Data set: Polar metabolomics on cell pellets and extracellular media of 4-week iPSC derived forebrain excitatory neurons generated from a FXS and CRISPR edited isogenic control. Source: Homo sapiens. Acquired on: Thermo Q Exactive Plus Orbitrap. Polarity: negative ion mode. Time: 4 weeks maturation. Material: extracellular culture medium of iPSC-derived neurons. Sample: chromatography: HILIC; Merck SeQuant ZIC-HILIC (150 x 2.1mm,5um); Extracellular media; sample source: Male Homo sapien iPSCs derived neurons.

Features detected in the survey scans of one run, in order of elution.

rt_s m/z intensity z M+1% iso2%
439 176.057 2.5e5 - - -
439 257.116 2.5e5 - - -
439 209.934 2.5e5 - - -
439 212.057 2.4e5 - - -
439 201.089 2.4e5 - - -
439 218.104 2.4e5 - - -
439 267.100 2.4e5 - - -
439 227.105 2.3e5 - - -
439 269.116 2.3e5 - - -
439 207.088 2.2e5 - - -
439 240.100 2.2e5 - - -
439 276.932 2.2e5 - - -
439 119.035 2.2e5 - - -
439 153.030 2.1e5 - - -
439 262.996 2.1e5 - - -
439 230.068 2.1e5 - - -
439 189.041 2.1e5 - - -
439 192.077 2.0e5 - - -
439 146.046 2.0e5 - - -
439 282.111 1.9e5 - - -
439 141.020 1.9e5 - - -
439 188.082 1.9e5 - - -
439 271.095 1.8e5 - - -
439 215.057 1.8e5 - - -
439 254.105 1.8e5 - - -
439 181.051 1.8e5 - - -
439 231.089 1.7e5 - - -
439 217.084 1.7e5 - - -
439 264.101 1.7e5 - - -
439 336.899 1.6e5 1 19 8
439 258.100 1.6e5 - - -
439 197.058 1.5e5 - - -
439 245.079 1.5e5 - - -
439 216.053 1.4e5 - - -
439 129.045 1.4e5 - - -
439 221.068 1.4e5 - - -
439 194.057 1.4e5 - - -
439 263.105 1.4e5 - - -
439 103.029 1.4e5 - - -
439 167.834 1.4e5 - - -
